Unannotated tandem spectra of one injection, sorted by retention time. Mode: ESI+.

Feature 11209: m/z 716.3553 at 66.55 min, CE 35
-----
(569.433, 100)
(587.301, 8)
(641.385, 6)
(409.338, 5)
-----

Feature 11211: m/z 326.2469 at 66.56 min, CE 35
-----
(188.102, 100)
(202.095, 32)
(284.263, 31)
(200.154, 30)
(308.253, 28)
(176.132, 28)
(227.143, 25)
(270.199, 21)
(214.113, 14)
(269.172, 10)
(298.344, 9)
(228.154, 9)
(198.139, 7)
(223.153, 6)
-----

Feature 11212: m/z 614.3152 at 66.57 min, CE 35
-----
(581.265, 100)
(595.529, 98)
(596.475, 72)
(564.356, 28)
(578.588, 26)
(467.470, 20)
(565.788, 20)
(466.797, 19)
(553.518, 19)
(577.829, 18)
(582.296, 17)
(518.401, 17)
(366.220, 14)
(468.524, 11)
-----

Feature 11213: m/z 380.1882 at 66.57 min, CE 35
-----
(121.917, 100)
(362.263, 82)
(308.230, 40)
(291.215, 37)
(305.316, 27)
(361.284, 23)
(334.244, 22)
(259.179, 19)
(251.222, 10)
(306.292, 9)
(363.225, 8)
(371.037, 7)
(352.346, 7)
(322.359, 7)
-----

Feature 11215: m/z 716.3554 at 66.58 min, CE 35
-----
(569.406, 100)
(587.456, 7)
(409.289, 5)
(641.419, 5)
-----

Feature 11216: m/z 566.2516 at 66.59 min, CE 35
-----
(548.308, 100)
(306.049, 84)
(324.055, 73)
(419.250, 49)
(522.447, 42)
(549.321, 34)
(177.042, 17)
(437.154, 17)
(523.395, 16)
(401.230, 14)
(307.075, 13)
(420.389, 11)
(473.291, 11)
(404.381, 11)
-----

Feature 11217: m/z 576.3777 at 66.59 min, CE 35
-----
(329.327, 100)
(176.989, 75)
(248.153, 34)
(328.657, 21)
(312.336, 19)
(331.297, 17)
(558.310, 15)
(286.318, 10)
(300.340, 10)
(400.414, 8)
(305.343, 7)
(436.292, 5)
(493.352, 5)
(327.338, 5)
-----

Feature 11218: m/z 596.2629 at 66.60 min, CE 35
-----
(564.369, 100)
(435.279, 33)
(578.503, 15)
(489.250, 15)
(467.360, 15)
(521.347, 12)
(577.427, 8)
(552.451, 7)
(449.436, 5)
-----

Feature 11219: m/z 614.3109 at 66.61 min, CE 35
-----
(595.417, 100)
(596.305, 69)
(581.435, 43)
(577.652, 28)
(467.355, 27)
(564.325, 27)
(582.169, 24)
(402.058, 19)
(554.409, 13)
(387.315, 10)
(584.331, 9)
(441.391, 9)
(483.424, 8)
(539.296, 8)
-----

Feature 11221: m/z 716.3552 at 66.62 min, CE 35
-----
(569.454, 100)
(587.521, 6)
(641.385, 6)
(409.423, 5)
-----

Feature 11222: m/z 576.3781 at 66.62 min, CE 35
-----
(329.368, 100)
(177.070, 78)
(248.129, 29)
(312.349, 20)
(331.253, 16)
(400.459, 16)
(300.206, 14)
(558.473, 13)
(328.254, 8)
(411.430, 5)
-----

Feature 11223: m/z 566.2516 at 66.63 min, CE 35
-----
(548.278, 100)
(522.344, 94)
(306.038, 94)
(324.034, 84)
(419.265, 58)
(549.310, 45)
(523.268, 27)
(401.274, 22)
(437.226, 20)
(177.041, 20)
(420.323, 15)
(404.322, 15)
(325.196, 15)
(473.268, 14)
-----

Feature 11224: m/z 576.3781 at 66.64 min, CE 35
-----
(329.324, 100)
(177.005, 94)
(248.161, 42)
(330.286, 22)
(312.298, 20)
(331.357, 16)
(400.408, 12)
(328.348, 11)
(558.530, 10)
(300.232, 9)
(178.097, 9)
(313.182, 8)
(286.244, 7)
(505.537, 6)
-----

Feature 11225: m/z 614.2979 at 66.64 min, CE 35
-----
(595.446, 100)
(596.510, 86)
(581.228, 48)
(467.452, 34)
(577.511, 28)
(582.206, 16)
(605.290, 15)
(564.427, 14)
(555.333, 12)
(369.216, 10)
(525.711, 9)
(387.313, 9)
(521.264, 9)
(532.906, 9)
-----

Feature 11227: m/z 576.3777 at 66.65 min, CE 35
-----
(177.047, 100)
(248.128, 42)
(312.361, 25)
(331.384, 19)
(400.433, 15)
(558.507, 13)
(300.352, 11)
(246.032, 8)
(286.225, 7)
(311.163, 6)
(303.206, 5)
(505.335, 5)
(465.496, 5)
(305.168, 4)
-----

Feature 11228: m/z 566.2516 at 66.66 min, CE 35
-----
(522.368, 100)
(548.320, 90)
(306.055, 88)
(324.067, 69)
(549.306, 44)
(419.215, 42)
(523.380, 35)
(401.276, 18)
(176.997, 17)
(437.181, 16)
(420.289, 15)
(404.363, 14)
(307.153, 14)
(491.300, 12)
-----

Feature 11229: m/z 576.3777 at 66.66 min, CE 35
-----
(329.329, 100)
(177.035, 99)
(248.092, 48)
(330.299, 24)
(312.309, 21)
(331.306, 15)
(300.291, 14)
(400.432, 13)
(558.513, 10)
(559.366, 9)
(178.090, 8)
(286.289, 7)
(249.093, 6)
(411.293, 6)
-----

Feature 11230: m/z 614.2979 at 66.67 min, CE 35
-----
(595.345, 100)
(596.385, 93)
(581.532, 46)
(577.315, 44)
(604.518, 19)
(446.503, 19)
(485.309, 16)
(467.364, 15)
(569.774, 14)
(582.505, 14)
(547.596, 13)
(564.330, 13)
(570.428, 12)
(538.240, 11)
-----

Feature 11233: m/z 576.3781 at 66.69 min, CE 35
-----
(177.010, 100)
(329.366, 94)
(248.167, 44)
(330.352, 23)
(312.292, 18)
(331.300, 15)
(300.275, 10)
(558.524, 9)
(178.088, 8)
(286.300, 7)
(559.399, 6)
(313.279, 6)
(305.223, 6)
(383.404, 5)
-----

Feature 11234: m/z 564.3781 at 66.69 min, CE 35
-----
(317.283, 100)
(177.047, 65)
(248.210, 48)
(288.342, 24)
(489.164, 18)
(435.167, 16)
(546.448, 16)
(424.348, 14)
(234.197, 10)
(246.222, 6)
(425.318, 6)
(286.252, 6)
(314.271, 6)
(411.335, 6)
-----

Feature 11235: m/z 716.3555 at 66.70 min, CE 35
-----
(569.433, 100)
(570.464, 35)
(587.378, 11)
(641.475, 5)
(409.310, 5)
-----

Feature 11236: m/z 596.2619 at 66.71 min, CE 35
-----
(564.327, 100)
(435.203, 26)
(578.209, 19)
(577.336, 13)
(467.317, 13)
(552.330, 10)
(521.475, 10)
(489.287, 9)
(438.260, 9)
(520.663, 8)
(578.961, 7)
(449.275, 5)
(587.979, 5)
-----

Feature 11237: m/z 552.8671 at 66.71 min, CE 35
-----
(423.407, 100)
(279.178, 80)
(535.461, 67)
(534.375, 66)
(487.948, 66)
(405.330, 59)
(478.752, 50)
(543.624, 38)
(476.122, 19)
(520.378, 17)
(406.651, 17)
(503.955, 16)
(493.329, 16)
(515.700, 15)
-----

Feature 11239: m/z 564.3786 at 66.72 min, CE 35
-----
(317.305, 100)
(177.066, 64)
(248.186, 45)
(300.362, 23)
(288.217, 18)
(424.378, 14)
(546.497, 9)
(489.362, 9)
(316.175, 7)
(417.293, 7)
(481.476, 6)
(286.256, 6)
(274.206, 6)
(371.399, 6)
-----

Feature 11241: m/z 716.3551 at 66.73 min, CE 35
-----
(569.441, 100)
(570.425, 50)
(587.372, 11)
(641.450, 8)
(588.279, 5)
-----

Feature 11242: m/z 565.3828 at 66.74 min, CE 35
-----
(317.304, 100)
(177.000, 78)
(248.098, 55)
(271.177, 43)
(300.212, 29)
(388.425, 26)
(288.243, 22)
(318.354, 22)
(433.194, 20)
(424.314, 12)
(178.097, 9)
(425.351, 8)
(547.393, 8)
(301.343, 7)
-----

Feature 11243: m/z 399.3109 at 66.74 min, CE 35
-----
(354.322, 100)
(286.203, 44)
(382.370, 35)
(337.287, 17)
(381.051, 15)
(329.355, 13)
(204.187, 11)
(148.022, 9)
(325.300, 9)
(270.327, 5)
(174.136, 5)
(215.956, 4)
(242.083, 4)
-----

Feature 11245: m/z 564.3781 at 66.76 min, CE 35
-----
(317.235, 100)
(177.073, 66)
(248.130, 43)
(300.279, 25)
(288.220, 23)
(424.331, 10)
(481.505, 9)
(246.289, 8)
(489.458, 7)
(546.399, 7)
(411.273, 7)
(274.214, 6)
(286.267, 5)
(305.318, 5)
-----

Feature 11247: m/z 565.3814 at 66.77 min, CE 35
-----
(317.314, 100)
(177.034, 79)
(248.104, 57)
(271.108, 26)
(318.322, 25)
(300.282, 23)
(288.297, 21)
(424.321, 12)
(433.107, 12)
(301.341, 10)
(481.532, 9)
(246.256, 8)
(178.120, 8)
(274.176, 8)
-----

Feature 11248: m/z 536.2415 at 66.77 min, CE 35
-----
(389.281, 100)
(407.161, 8)
(461.278, 8)
(402.290, 5)
-----

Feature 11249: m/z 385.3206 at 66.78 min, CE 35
-----
(326.327, 100)
(188.154, 13)
(176.099, 5)
-----

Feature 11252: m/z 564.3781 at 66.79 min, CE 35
-----
(317.339, 100)
(177.074, 77)
(248.102, 43)
(271.162, 21)
(300.296, 21)
(388.401, 20)
(288.355, 17)
(424.426, 14)
(433.221, 11)
(425.407, 10)
(246.279, 9)
(481.461, 8)
(249.176, 8)
(274.271, 7)
-----

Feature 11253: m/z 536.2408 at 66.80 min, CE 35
-----
(389.266, 100)
(407.132, 10)
(461.259, 8)
-----

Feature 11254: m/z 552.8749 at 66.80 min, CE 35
-----
(535.293, 100)
(423.313, 88)
(405.301, 56)
(377.353, 48)
(543.411, 40)
(534.261, 36)
(487.978, 34)
(279.328, 29)
(520.165, 28)
(479.409, 24)
(524.159, 20)
(478.553, 19)
(450.203, 17)
(378.185, 16)
-----

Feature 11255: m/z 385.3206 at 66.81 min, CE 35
-----
(326.295, 100)
(188.114, 12)
(176.051, 6)
-----

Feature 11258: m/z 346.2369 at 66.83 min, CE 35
-----
(116.059, 100)
(328.176, 8)
(327.269, 6)
-----

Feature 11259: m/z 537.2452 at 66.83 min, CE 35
-----
(390.273, 100)
(389.275, 98)
(407.121, 11)
(462.268, 10)
(461.262, 8)
(408.206, 8)
(519.417, 5)
-----

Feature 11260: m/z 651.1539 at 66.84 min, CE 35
-----
(271.137, 100)
(519.169, 59)
(633.333, 8)
(632.470, 8)
(184.057, 6)
(475.108, 5)
(565.196, 5)
(433.055, 4)
-----

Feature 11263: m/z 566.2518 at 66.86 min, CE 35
-----
(522.330, 100)
(306.121, 77)
(548.284, 70)
(176.990, 63)
(324.137, 49)
(318.314, 46)
(317.356, 39)
(419.365, 25)
(248.161, 19)
(177.977, 17)
(401.351, 17)
(289.310, 15)
(301.271, 14)
(288.164, 14)
-----

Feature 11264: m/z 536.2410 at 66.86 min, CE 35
-----
(389.312, 100)
(390.361, 58)
(407.120, 9)
(461.295, 7)
(462.311, 7)
(408.140, 4)
-----

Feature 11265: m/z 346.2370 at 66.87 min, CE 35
-----
(115.972, 100)
(328.244, 8)
-----

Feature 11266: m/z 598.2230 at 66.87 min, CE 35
-----
(469.207, 100)
(451.292, 92)
(323.108, 21)
(523.348, 21)
(291.335, 13)
(565.286, 12)
(566.257, 10)
(579.262, 6)
(580.239, 6)
(366.195, 4)
-----

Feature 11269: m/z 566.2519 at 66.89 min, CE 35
-----
(522.296, 100)
(548.477, 72)
(176.945, 60)
(306.147, 59)
(318.351, 50)
(324.087, 50)
(317.346, 42)
(547.804, 30)
(419.172, 29)
(248.292, 25)
(271.069, 23)
(301.240, 18)
(249.190, 17)
(404.319, 16)
-----

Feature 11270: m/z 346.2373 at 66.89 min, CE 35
-----
(116.039, 100)
(328.285, 8)
-----

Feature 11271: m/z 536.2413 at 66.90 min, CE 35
-----
(389.282, 100)
(390.265, 75)
(407.107, 11)
(408.133, 7)
(462.356, 7)
(461.267, 6)
-----

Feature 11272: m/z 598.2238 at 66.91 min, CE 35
-----
(469.170, 100)
(451.248, 97)
(523.402, 22)
(565.260, 16)
(323.139, 16)
(291.174, 15)
(566.399, 8)
(580.342, 7)
(366.161, 6)
-----

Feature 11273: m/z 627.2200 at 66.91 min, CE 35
-----
(609.498, 100)
(608.215, 86)
(443.093, 77)
(497.549, 67)
(461.008, 41)
(496.848, 41)
(498.478, 36)
(552.662, 33)
(506.844, 30)
(617.460, 27)
(415.481, 26)
(569.392, 26)
(610.302, 25)
(544.261, 20)
-----

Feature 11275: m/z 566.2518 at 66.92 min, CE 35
-----
(548.236, 100)
(522.249, 84)
(306.166, 77)
(324.128, 64)
(176.992, 57)
(419.243, 36)
(317.293, 32)
(248.259, 23)
(401.276, 23)
(271.096, 19)
(316.198, 17)
(178.184, 17)
(288.282, 15)
(404.408, 14)
-----

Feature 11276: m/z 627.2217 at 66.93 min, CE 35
-----
(609.467, 100)
(610.553, 75)
(488.667, 73)
(443.347, 72)
(608.386, 70)
(507.194, 57)
(497.463, 56)
(461.151, 47)
(595.241, 41)
(365.268, 40)
(594.468, 40)
(515.414, 32)
(617.638, 30)
(485.368, 30)
-----

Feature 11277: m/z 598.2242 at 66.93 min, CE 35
-----
(451.285, 100)
(469.296, 96)
(565.220, 24)
(523.199, 23)
(323.198, 20)
(291.246, 15)
(566.223, 9)
(580.265, 7)
(468.570, 6)
(366.203, 6)
(579.448, 6)
(179.080, 4)
-----

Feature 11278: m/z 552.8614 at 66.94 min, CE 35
-----
(423.315, 100)
(534.317, 73)
(535.286, 64)
(478.811, 48)
(377.264, 33)
(543.826, 32)
(405.403, 30)
(536.304, 23)
(516.588, 17)
(506.417, 15)
(406.291, 15)
(515.565, 15)
(414.080, 15)
(524.311, 14)
-----

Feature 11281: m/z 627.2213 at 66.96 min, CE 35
-----
(609.526, 100)
(608.379, 81)
(461.239, 59)
(497.486, 49)
(488.293, 47)
(562.192, 36)
(443.392, 36)
(507.245, 33)
(595.553, 28)
(365.326, 26)
(525.304, 24)
(617.419, 24)
(523.481, 24)
(519.222, 22)
-----

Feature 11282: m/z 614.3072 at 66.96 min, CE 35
-----
(596.436, 100)
(582.360, 61)
(595.460, 56)
(467.333, 55)
(307.319, 27)
(564.353, 21)
(539.241, 18)
(581.302, 16)
(485.201, 15)
(449.179, 13)
(520.931, 10)
(525.280, 10)
(428.391, 9)
(453.345, 9)
-----

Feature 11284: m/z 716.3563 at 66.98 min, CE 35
-----
(569.413, 100)
(587.401, 12)
(698.430, 8)
(641.451, 7)
(409.418, 5)
-----

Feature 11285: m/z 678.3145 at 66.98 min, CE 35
-----
(531.293, 100)
(475.474, 19)
(660.409, 12)
(659.573, 6)
(307.131, 6)
(532.208, 6)
(549.372, 4)
(514.580, 4)
-----

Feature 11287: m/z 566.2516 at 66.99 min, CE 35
-----
(548.336, 100)
(324.072, 58)
(549.262, 51)
(306.100, 48)
(522.371, 44)
(419.314, 30)
(401.276, 24)
(179.146, 15)
(404.327, 14)
(273.123, 14)
(177.008, 14)
(437.222, 13)
(523.459, 13)
(316.310, 12)
-----

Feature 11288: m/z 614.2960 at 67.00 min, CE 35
-----
(596.419, 100)
(582.320, 63)
(467.367, 46)
(595.377, 44)
(564.391, 36)
(307.244, 23)
(453.290, 22)
(578.357, 21)
(581.197, 20)
(289.255, 17)
(539.485, 14)
(521.367, 12)
(485.170, 10)
(454.475, 10)
-----

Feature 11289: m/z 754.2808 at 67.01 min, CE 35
-----
(736.408, 100)
(606.462, 28)
(692.427, 25)
(434.228, 19)
(607.485, 19)
(695.459, 17)
(709.816, 17)
(311.309, 16)
(625.308, 16)
(679.339, 16)
(605.489, 14)
(735.316, 14)
(560.288, 12)
(737.186, 11)
-----

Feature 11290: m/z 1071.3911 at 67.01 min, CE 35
-----
(607.529, 100)
(939.652, 94)
(640.554, 71)
(996.356, 67)
(942.570, 63)
(469.118, 44)
(701.378, 44)
(1053.157, 36)
(1043.343, 33)
(735.416, 31)
(786.022, 29)
(725.525, 21)
(1035.302, 18)
-----

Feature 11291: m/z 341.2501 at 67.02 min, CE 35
-----
(323.239, 100)
(247.285, 5)
-----

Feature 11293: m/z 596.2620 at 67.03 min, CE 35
-----
(564.219, 100)
(435.256, 6)
(578.312, 4)
-----

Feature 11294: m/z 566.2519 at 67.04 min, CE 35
-----
(548.344, 100)
(549.371, 59)
(306.004, 47)
(419.240, 41)
(323.914, 35)
(522.270, 30)
(404.206, 19)
(401.334, 17)
(402.312, 16)
(557.604, 15)
(437.284, 13)
(420.316, 13)
(176.960, 12)
(473.391, 12)
-----

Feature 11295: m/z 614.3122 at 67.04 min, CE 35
-----
(596.347, 100)
(595.255, 70)
(582.463, 53)
(564.051, 38)
(467.373, 36)
(581.386, 34)
(307.208, 22)
(549.214, 22)
(484.762, 18)
(578.579, 17)
(451.959, 15)
(597.546, 13)
(540.176, 12)
(289.143, 12)
-----

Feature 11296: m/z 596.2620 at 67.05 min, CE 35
-----
(564.253, 100)
(565.300, 49)
(578.388, 8)
(579.371, 5)
(435.311, 5)
-----

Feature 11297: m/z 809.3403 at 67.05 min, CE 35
-----
(680.355, 100)
(559.381, 16)
(359.314, 9)
(385.112, 8)
(402.311, 8)
(679.733, 7)
(791.355, 6)
(320.135, 6)
(759.462, 5)
(612.213, 4)
(661.354, 4)
(663.350, 4)
-----

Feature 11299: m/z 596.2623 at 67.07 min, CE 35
-----
(564.238, 100)
-----

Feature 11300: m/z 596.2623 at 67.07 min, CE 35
-----
(564.234, 100)
(565.234, 51)
(578.408, 6)
(435.267, 5)
-----

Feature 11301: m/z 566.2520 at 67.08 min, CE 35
-----
(548.360, 100)
(549.298, 53)
(306.081, 38)
(419.190, 35)
(324.070, 27)
(522.428, 22)
(401.344, 19)
(473.298, 17)
(404.350, 16)
(307.116, 14)
(420.335, 13)
(273.124, 12)
(275.130, 12)
(437.247, 11)
-----

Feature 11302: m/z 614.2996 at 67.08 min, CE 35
-----
(582.333, 100)
(596.368, 89)
(581.281, 77)
(595.368, 72)
(307.289, 63)
(467.184, 50)
(564.253, 35)
(399.359, 26)
(577.244, 23)
(453.294, 23)
(452.358, 17)
(438.711, 16)
(484.049, 15)
(488.178, 14)
-----

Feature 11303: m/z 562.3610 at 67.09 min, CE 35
-----
(315.372, 100)
(411.294, 89)
(177.004, 80)
(544.374, 38)
(248.190, 30)
(386.307, 25)
(317.386, 23)
(487.389, 22)
(298.334, 18)
(384.210, 13)
(479.330, 13)
(415.234, 12)
(502.546, 10)
(433.250, 10)
-----

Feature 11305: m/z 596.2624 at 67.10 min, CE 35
-----
(564.230, 100)
-----

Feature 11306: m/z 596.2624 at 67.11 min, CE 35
-----
(564.257, 100)
(565.350, 37)
(435.233, 5)
(578.350, 5)
-----

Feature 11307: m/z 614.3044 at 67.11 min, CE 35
-----
(596.279, 100)
(582.291, 91)
(595.408, 37)
(564.475, 35)
(467.387, 25)
(581.252, 24)
(577.373, 20)
(604.932, 17)
(307.296, 14)
(485.010, 13)
(466.569, 13)
(417.404, 13)
(452.365, 12)
(539.996, 11)
-----

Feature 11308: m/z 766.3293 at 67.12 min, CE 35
-----
(637.309, 100)
(562.221, 27)
(748.542, 23)
(361.278, 20)
(619.273, 19)
(403.306, 16)
(550.225, 15)
(395.182, 11)
(691.236, 9)
(475.305, 8)
(673.214, 6)
(320.110, 6)
(747.638, 6)
(343.285, 5)
-----

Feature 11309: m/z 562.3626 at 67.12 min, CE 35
-----
(177.057, 100)
(315.234, 81)
(411.269, 61)
(544.518, 41)
(248.121, 28)
(272.297, 26)
(487.284, 26)
(479.525, 21)
(415.290, 19)
(384.185, 14)
(488.160, 13)
(298.371, 13)
(502.427, 12)
(493.416, 12)
-----

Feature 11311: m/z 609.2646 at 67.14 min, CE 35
-----
(591.305, 100)
(590.368, 55)
(433.383, 25)
(526.975, 21)
(577.472, 20)
(573.301, 18)
(479.096, 18)
(532.641, 18)
(303.165, 18)
(434.425, 17)
(456.052, 16)
(592.541, 16)
(572.386, 14)
(349.180, 14)
-----

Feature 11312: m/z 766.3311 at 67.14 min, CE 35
-----
(637.368, 100)
(748.511, 28)
(562.212, 22)
(361.159, 21)
(550.357, 17)
(619.306, 17)
(395.134, 14)
(403.279, 12)
(524.148, 7)
(747.742, 6)
(673.320, 6)
(691.380, 6)
(449.129, 6)
(490.174, 5)
-----

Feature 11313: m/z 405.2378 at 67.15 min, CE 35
-----
(387.237, 100)
(388.316, 32)
(369.300, 21)
(225.130, 21)
(370.397, 13)
(360.347, 8)
(259.182, 8)
(276.227, 7)
(359.209, 6)
(129.985, 6)
(377.348, 5)
(258.293, 5)
(342.220, 4)
(263.169, 4)
-----

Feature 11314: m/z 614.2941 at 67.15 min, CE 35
-----
(582.344, 100)
(596.436, 77)
(595.446, 30)
(581.374, 23)
(577.311, 16)
(467.414, 14)
(466.699, 13)
(453.178, 12)
(540.759, 10)
(372.372, 8)
(307.303, 8)
(563.434, 8)
(569.585, 7)
(476.891, 7)
-----

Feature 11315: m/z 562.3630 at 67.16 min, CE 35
-----
(177.099, 100)
(411.324, 81)
(315.383, 69)
(544.462, 44)
(272.287, 35)
(248.251, 32)
(487.329, 32)
(502.481, 27)
(415.319, 25)
(384.339, 15)
(545.442, 15)
(491.421, 14)
(503.386, 14)
(554.243, 13)
-----

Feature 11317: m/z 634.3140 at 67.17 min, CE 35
-----
(505.279, 100)
(359.282, 76)
(402.224, 22)
(559.457, 13)
(488.261, 12)
(616.398, 12)
(385.170, 11)
(209.001, 11)
(313.309, 6)
(602.507, 5)
(303.202, 5)
(274.246, 4)
(277.131, 4)
-----

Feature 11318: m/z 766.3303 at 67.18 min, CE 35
-----
(637.407, 100)
(619.355, 23)
(361.252, 19)
(403.314, 17)
(562.386, 16)
(748.563, 16)
(475.339, 10)
(395.134, 10)
(550.211, 10)
(747.873, 9)
(691.375, 9)
(343.190, 7)
(449.230, 7)
(320.085, 6)
-----

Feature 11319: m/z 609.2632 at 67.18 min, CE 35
-----
(591.315, 100)
(590.481, 80)
(435.376, 20)
(418.891, 17)
(573.167, 16)
(534.992, 15)
(563.106, 15)
(564.153, 13)
(479.207, 13)
(580.388, 12)
(536.544, 10)
(367.326, 10)
(561.291, 10)
(461.349, 9)
-----

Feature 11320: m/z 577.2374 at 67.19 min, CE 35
-----
(559.263, 100)
(403.388, 35)
(401.252, 24)
(541.299, 18)
(402.292, 15)
(448.245, 8)
(523.316, 7)
(430.311, 5)
(407.240, 5)
(331.116, 5)
(542.260, 5)
(296.128, 5)
(531.203, 4)
(524.171, 4)
-----

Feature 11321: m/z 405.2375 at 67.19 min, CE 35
-----
(387.261, 100)
(388.369, 37)
(225.158, 23)
(370.386, 16)
(369.221, 16)
(360.337, 8)
(259.310, 7)
(359.344, 7)
(276.292, 7)
(263.048, 5)
(258.250, 5)
-----

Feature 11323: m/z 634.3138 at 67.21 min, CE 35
-----
(505.266, 100)
(359.276, 78)
(402.282, 18)
(209.013, 14)
(559.418, 12)
(488.377, 12)
(385.242, 11)
(313.099, 6)
(616.404, 6)
(274.086, 5)
(413.211, 5)
-----

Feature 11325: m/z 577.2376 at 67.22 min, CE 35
-----
(559.326, 100)
(403.365, 46)
(401.269, 31)
(402.315, 24)
(541.259, 17)
(542.298, 11)
(523.344, 9)
(448.364, 9)
(425.138, 7)
(531.418, 6)
(430.441, 6)
(407.200, 6)
(560.372, 5)
(177.097, 5)
-----

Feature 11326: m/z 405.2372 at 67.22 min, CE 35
-----
(387.254, 100)
(388.288, 29)
(225.060, 16)
(370.294, 14)
(369.306, 13)
(259.195, 7)
(360.289, 7)
(276.248, 5)
(359.213, 5)
-----

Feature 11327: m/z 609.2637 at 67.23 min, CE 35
-----
(591.314, 100)
(590.405, 79)
(461.404, 22)
(462.368, 17)
(548.456, 11)
(433.352, 11)
(303.283, 11)
(526.192, 11)
(564.552, 10)
(600.742, 9)
(573.549, 9)
(599.621, 9)
(533.360, 8)
(493.291, 7)
-----

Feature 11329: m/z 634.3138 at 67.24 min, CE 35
-----
(505.250, 100)
(359.221, 81)
(402.218, 23)
(209.050, 13)
(488.317, 13)
(385.367, 9)
(559.313, 8)
(313.156, 5)
(303.278, 4)
-----

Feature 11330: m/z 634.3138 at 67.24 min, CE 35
-----
(505.286, 100)
(359.252, 78)
(506.332, 23)
(402.247, 21)
(488.363, 14)
(360.296, 14)
(209.049, 12)
(385.163, 11)
(559.372, 8)
(313.056, 5)
(274.209, 5)
-----

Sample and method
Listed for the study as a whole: Petroselinum crispum, blank sample
Mass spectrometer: LTQ-FT (Thermo Fisher Scientific)
Sample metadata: treatment: cultivation shelf grown; organism: Petroselinum crispum; tissue: root
Dataset: LC-MS analysis of parsley
